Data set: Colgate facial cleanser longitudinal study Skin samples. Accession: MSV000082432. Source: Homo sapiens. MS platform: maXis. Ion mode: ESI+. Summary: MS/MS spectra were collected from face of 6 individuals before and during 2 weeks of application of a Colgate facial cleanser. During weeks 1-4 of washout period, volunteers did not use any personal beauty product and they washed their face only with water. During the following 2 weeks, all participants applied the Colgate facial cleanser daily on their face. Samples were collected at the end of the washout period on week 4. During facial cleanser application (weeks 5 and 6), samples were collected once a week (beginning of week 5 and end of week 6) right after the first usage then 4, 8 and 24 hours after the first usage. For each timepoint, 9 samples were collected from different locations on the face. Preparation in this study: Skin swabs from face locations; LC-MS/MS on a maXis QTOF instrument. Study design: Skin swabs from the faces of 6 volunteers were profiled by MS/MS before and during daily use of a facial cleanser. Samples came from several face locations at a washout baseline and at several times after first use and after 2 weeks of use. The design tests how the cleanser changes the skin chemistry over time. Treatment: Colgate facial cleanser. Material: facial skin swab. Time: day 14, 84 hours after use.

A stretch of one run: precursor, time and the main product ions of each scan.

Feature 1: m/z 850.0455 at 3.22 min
Product m/z	intensity
137.0630	421
139.0336	413
157.1010	413
167.0900	421
211.1283	555
227.9361	593
247.9280	413
254.9708	751
271.9345	503
309.0645	428
319.9278	555
325.1608	496
344.9309	465
374.1316	480
411.2353	578
440.9852	450
471.1454	428
501.9496	503
545.2149	578
549.1542	1036
565.1360	413
571.1616	511
656.0135	473
675.9769	1089
676.9770	721
808.0037	10000
809.0024	2350
850.0533	2974

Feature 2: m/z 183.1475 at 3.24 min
Product m/z	intensity
97.9675	5322
99.0786	1356
109.0989	1526
113.9617	1390
125.0585	2169
125.0911	1967
141.9554	1661
142.9729	1661
156.1383	5830
159.9691	1254
161.0997	1593
170.0541	2474
177.9564	2339
177.9745	1967
183.1462	10000

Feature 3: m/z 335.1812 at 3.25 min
Product m/z	intensity
132.0494	3738
136.0361	3154
145.0886	3591
149.0639	2622
166.0914	4514
193.0409	1990
222.0744	2330
223.0572	1359
228.1628	2330
233.0795	1262
258.9812	1650
262.1884	1699
273.1811	2136
275.0688	1213
299.1559	3350
306.1478	2039
311.0581	2961
313.1499	2379
318.2096	2136
319.1915	2476
333.1347	2864
333.1603	1505
333.2212	2233
335.1824	10000

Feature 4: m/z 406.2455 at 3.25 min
Product m/z	intensity
86.0948	1812
89.0590	1917
133.0856	10000
134.0887	1732
177.1139	3254
191.0706	1260
195.1006	1312
195.1492	1417
208.0573	1575
233.0809	1287
249.1067	1024
249.1609	1680
250.1599	1155
265.1612	2888
265.1892	1102
285.1009	1024
288.8978	1102
291.1540	1155
304.1453	2362
306.1738	1024
316.0831	997
316.1808	1102
349.1978	1076
353.2071	2729
369.2153	1076
369.2577	1155
373.1914	1076
389.1902	1627

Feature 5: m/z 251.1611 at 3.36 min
Product m/z	intensity
101.0643	620
141.0435	717
145.1011	1124
188.0692	1163
195.1188	1008
205.1611	814
209.0292	543
249.1024	659
251.1636	10000

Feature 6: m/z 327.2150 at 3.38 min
Product m/z	intensity
93.0711	1807
97.0649	2996
97.0964	2379
99.0788	3525
107.0815	2379
125.1025	3525
133.0940	3657
191.1012	2379
209.1493	2952
210.1035	2246
215.1436	2246
221.1064	2246
223.0403	2070
235.1651	3833
250.1494	2467
273.1414	2026
289.1729	2379
291.1651	3303
291.1906	2556
294.1521	3215
308.1935	2291
309.1102	3479
309.1605	2467
311.0671	1851
325.1606	2335
325.1930	4539
325.2385	5728
327.2118	10000

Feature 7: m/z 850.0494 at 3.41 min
Product m/z	intensity
163.0393	638
167.0839	433
197.0810	433
209.0813	418
221.1181	390
221.1507	532
227.9938	461
246.9207	397
249.9018	433
265.0596	461
268.1617	390
281.1477	418
285.1870	433
291.9386	425
295.2052	475
298.9299	482
313.1971	447
319.9249	475
322.9459	418
433.2672	404
451.9618	411
563.9589	894
675.9868	603
695.9836	837
808.0016	10000
809.0009	1737
810.0267	858
850.0444	3113

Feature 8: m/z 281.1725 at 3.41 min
Product m/z	intensity
141.0557	1443
149.0945	995
177.0866	1343
179.0807	1045
201.0797	2090
218.9173	473
219.0916	1517
226.0974	1094
235.1638	995
238.1041	995
245.1536	1666
247.2370	398
257.0814	1294
261.2212	846
265.1471	1368
279.1335	796
279.2354	1791
281.1693	10000

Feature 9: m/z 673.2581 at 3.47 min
Product m/z	intensity
82.0373	372
95.0896	414
103.0513	378
135.0802	514
171.0686	384
181.0485	10000
182.0493	1672
199.0602	1820
227.1748	514
231.0911	420
237.0823	372
267.0989	432
283.1181	437
287.1206	443
309.1710	420
311.1178	384
313.0958	1371
315.1347	432
317.1530	461
323.1255	372
325.0880	461
331.1535	2034
343.1033	2045
344.1072	597
370.0828	390
435.2704	396
550.3403	396
670.4024	396

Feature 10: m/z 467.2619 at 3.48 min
Product m/z	intensity
105.0754	1526
107.0880	998
111.0494	1394
111.0847	904
133.0819	1658
167.0734	1299
170.0678	923
179.1462	1450
186.1236	904
209.1124	1111
221.1207	923
224.0678	1036
227.0595	1224
235.1509	942
251.1281	1450
303.0851	923
321.1672	1149
325.1644	961
347.2187	866
351.1813	1714
370.2349	1055
409.2205	1130
433.0078	923
447.2479	1526
451.2782	1450
465.1806	1017
465.2488	4878
467.2582	10000

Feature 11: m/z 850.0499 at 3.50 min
Product m/z	intensity
175.1100	565
177.0886	708
201.1644	504
205.0383	490
219.1353	490
223.9352	550
237.1437	520
248.9209	550
273.0766	452
276.9695	919
305.1744	482
345.1792	452
367.2232	497
382.8794	497
425.1794	504
433.1734	595
436.2257	490
461.2181	520
479.2218	475
559.3406	587
563.9650	776
635.9668	557
675.9819	972
694.0359	490
807.9998	10000
809.0126	1951
809.9785	625
850.0471	4036

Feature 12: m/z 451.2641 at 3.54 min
Product m/z	intensity
133.0807	623
195.1192	727
213.1121	1143
231.0710	1053
249.0871	1127
301.1180	757
301.1669	950
311.1855	698
312.1859	460
317.1989	653
330.1955	742
340.1394	698
349.1650	549
370.2079	564
372.2130	430
377.1913	816
400.2878	490
403.2159	445
406.2647	490
407.2076	445
416.2992	371
428.9931	460
430.2438	801
433.2337	861
433.2623	579
436.2535	564
449.2520	3472
451.2656	10000

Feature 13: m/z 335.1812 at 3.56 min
Product m/z	intensity
85.0985	1914
97.1014	2812
123.9609	1992
127.0725	2148
155.1099	3594
166.9724	1992
177.0923	1445
197.0783	1562
207.1392	2656
210.1172	2422
231.0696	2109
237.1077	1914
245.9068	2344
258.1527	1836
259.2045	1836
278.1787	1914
289.1695	2031
295.1904	2383
313.1442	1914
318.1714	1680
319.2297	1445
333.1723	1914
333.2275	1953
335.1830	10000

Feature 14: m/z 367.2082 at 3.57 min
Product m/z	intensity
109.1011	1165
111.0854	1483
125.0972	2690
138.0661	1313
167.1050	1102
173.0975	1271
183.0974	911
193.1211	1313
199.1090	1144
207.1325	1187
209.0785	1017
221.1957	1038
225.1076	1907
238.1132	1610
249.1243	1271
303.1847	1271
307.1478	1927
307.1924	1038
314.1962	1208
331.1984	995
347.2087	2183
348.2219	1334
349.1876	1038
351.2094	975
365.1314	3347
365.1931	6040
365.2692	1864
367.2039	10000

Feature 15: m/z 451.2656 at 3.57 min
Product m/z	intensity
133.0875	955
154.0960	1385
162.0649	1329
176.1008	1536
184.1008	712
209.0760	768
215.2632	917
233.1413	805
235.0762	899
235.1253	861
245.1425	1610
251.1271	936
261.1412	824
267.1533	2229
277.1086	1030
291.1459	992
297.0321	1086
311.1004	1442
405.1916	936
417.2668	880
432.2519	1423
433.2594	2303
434.2709	731
435.1368	843
435.2812	955
449.2228	2510
449.2532	3501
451.2647	10000

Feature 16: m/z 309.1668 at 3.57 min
Product m/z	intensity
99.0772	1798
105.0540	1265
123.0813	1489
127.1112	1742
159.1180	1967
165.1566	1321
177.0887	1405
227.1627	1545
233.2195	1039
245.0471	1854
249.1435	1461
264.2437	1265
270.2518	1714
275.2126	1124
281.1045	1714
289.1309	843
291.1526	1265
307.1849	2247
309.1651	10000

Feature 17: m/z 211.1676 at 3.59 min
Product m/z	intensity
95.0892	2556
105.0355	6792
109.1030	7671
110.1033	1870
119.0785	2443
135.1160	3855
149.0646	2405
151.1119	1908
165.1690	1680
166.1220	1145
175.1490	3320
181.0836	1641
193.1542	4275
194.1640	1947
211.1711	10000

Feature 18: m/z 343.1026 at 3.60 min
Product m/z	intensity
83.0473	2000
105.0304	1733
119.0881	1466
123.0880	1627
125.0927	1760
135.0771	1866
140.0444	2159
143.1055	2080
159.1146	1306
163.0689	1680
165.0551	1573
166.0937	1333
167.1066	1947
173.0860	1360
177.0898	1493
181.0507	10000
187.1383	1414
193.1207	1227
193.1529	1254
233.1773	1360
241.1452	1840
243.1563	1281
291.2005	1227
303.1264	1360
313.2045	1493
325.0950	1947
331.2131	1787
343.0995	2107

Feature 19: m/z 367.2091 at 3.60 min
Product m/z	intensity
86.0952	1375
110.0622	1422
123.0411	900
141.1215	1208
157.1030	1351
165.0883	2866
173.0911	1138
179.0599	403
200.1500	924
201.1074	1208
219.1764	1304
225.1239	1185
239.1214	616
249.1517	877
253.0987	1398
289.1388	356
306.1292	924
309.1697	995
321.1969	1208
323.1774	806
333.1707	829
347.2276	1161
348.2083	1256
358.2767	1398
365.1452	3127
365.1927	10000
365.2324	2465
367.2109	7749

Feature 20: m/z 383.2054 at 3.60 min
Product m/z	intensity
119.0497	1261
123.0407	2064
130.0559	1147
135.1158	1560
151.0386	1422
189.1074	1101
191.1067	1881
194.1016	1766
199.0724	1147
199.0932	1147
201.1492	1284
209.0744	1193
230.1014	1422
258.0668	1467
267.0465	1238
267.1534	1376
269.0662	1467
313.1922	2111
326.1066	1376
331.1981	1284
359.0859	1331
364.2188	3027
365.2461	1743
366.2002	1490
381.1474	1124
381.1950	2408
381.2552	1238
383.2009	10000

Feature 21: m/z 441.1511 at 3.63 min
Product m/z	intensity
90.0620	746
116.9989	965
123.0808	1802
129.0523	695
133.0840	1583
135.0773	824
137.0568	695
143.1132	824
163.0746	734
177.1106	1017
188.0728	811
191.0972	1107
209.1508	978
210.1151	1004
211.0999	824
251.1238	1312
283.1760	1969
284.1539	1055
334.0783	759
381.2364	862
393.2087	914
394.2677	708
407.2786	798
421.2669	824
439.1843	1017
439.2211	1184
439.2688	3540
441.1561	10000

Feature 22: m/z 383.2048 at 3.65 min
Product m/z	intensity
103.0502	5789
123.0397	5789
161.0966	5877
167.0643	3772
175.1108	2632
177.1101	5000
180.1049	5789
203.1412	3509
210.0867	4737
235.1450	4298
264.2091	5789
276.0797	3246
277.1348	4211
287.0595	3246
294.0898	7719
313.1988	3158
315.1973	5877
317.2084	4298
319.1948	3860
342.1905	5088
343.0301	4737
365.1981	4561
366.1883	5175
367.3638	3158
380.8871	4912
381.1083	4561
381.1852	10000
381.2248	7281

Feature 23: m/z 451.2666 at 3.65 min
Product m/z	intensity
97.1032	828
133.0848	1355
167.1057	756
169.1182	770
171.0791	756
177.1146	1255
183.1054	927
191.1437	913
199.1025	927
205.1289	799
210.1146	984
221.1362	984
239.1412	756
249.1178	1070
285.1674	756
291.1854	956
293.2079	1598
335.1333	913
335.1821	898
351.2078	770
365.1347	828
393.1997	799
393.2852	913
403.1052	799
433.2547	942
449.2226	1312
449.2551	3708
451.2660	10000

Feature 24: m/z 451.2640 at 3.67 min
Product m/z	intensity
89.0648	615
90.0650	762
103.0390	840
122.0301	589
133.0872	797
164.0986	485
168.1038	623
177.1097	995
181.0984	615
197.0437	485
221.1643	788
235.0928	779
245.1398	814
251.1251	1221
265.1046	476
266.1501	485
267.1235	468
271.1437	485
283.1789	519
293.2138	606
372.1783	537
385.2275	511
392.2087	519
396.2905	476
406.2507	476
435.2614	1039
449.2480	3845
451.2657	10000

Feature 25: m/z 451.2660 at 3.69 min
Product m/z	intensity
89.0605	1483
95.0490	824
119.0818	714
133.0509	758
166.0957	758
173.1072	758
175.0942	791
177.1126	945
219.1144	923
239.1447	593
261.1702	725
285.1189	945
288.1674	560
299.0877	747
303.0884	802
313.1416	747
375.1528	637
391.1874	703
391.2136	758
393.2353	1044
405.2308	890
415.2131	637
416.2621	659
418.2435	769
433.2678	692
435.2192	593
449.2529	3594
451.2625	10000

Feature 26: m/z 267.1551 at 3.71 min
Product m/z	intensity
109.0621	1466
121.0653	1182
137.0979	1772
161.0864	1324
179.0716	1324
189.1620	1135
193.0821	993
203.1388	851
223.1000	969
231.1287	1891
239.1616	1631
249.1084	1277
249.1388	1749
258.1311	969
265.1844	733
267.1522	10000

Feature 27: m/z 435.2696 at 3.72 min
Product m/z	intensity
123.1154	1121
125.0925	1395
167.0346	1501
167.0689	2114
177.0530	1692
189.1237	1586
192.0792	1057
203.1818	1015
205.1148	1268
207.1492	1248
221.1180	1395
229.0257	1289
235.1334	1141
251.0847	972
261.1489	888
262.0494	888
267.1668	1205
285.1846	1184
367.1077	1099
370.1925	1099
378.1575	1311
415.2339	1184
417.2690	1353
420.1678	972
433.1882	1015
433.2105	909
433.2484	3108
435.2749	10000

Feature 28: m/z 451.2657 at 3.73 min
Product m/z	intensity
93.0677	941
144.0795	815
178.0891	690
183.1333	831
210.0915	1176
227.1400	1364
233.0996	862
245.1367	2195
259.1693	925
262.1079	1019
299.0905	674
307.1785	768
319.2226	956
335.1178	737
335.1826	1301
342.1095	721
375.2133	1066
392.2132	909
393.2130	721
397.2065	690
407.2210	690
425.0685	862
433.0132	878
433.2455	1489
435.2665	1536
449.2199	1176
449.2502	4121
451.2639	10000

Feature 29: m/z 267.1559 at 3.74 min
Product m/z	intensity
102.1385	1937
114.0908	5055
123.1158	4732
139.1101	6559
149.1303	6133
187.0721	5378
197.1141	3764
233.2229	4409
239.1424	8069
249.1439	8069
249.1875	8392
250.1417	4732
251.1738	10000

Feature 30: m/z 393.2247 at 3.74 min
Product m/z	intensity
119.0841	1857
123.0797	2280
141.0854	1921
149.0211	1400
155.1103	4626
165.8263	749
181.0889	1824
197.0738	2117
199.1470	2378
209.1175	1335
213.0974	2280
219.1342	1302
227.1875	1987
235.1016	3159
235.1268	2996
309.1446	1433
327.1653	1108
333.1682	1597
347.1477	2280
359.2585	782
363.1815	1302
373.2780	1238
375.1445	2183
375.2316	1108
375.4140	1564
391.1697	3811
391.2089	5571
393.2279	10000
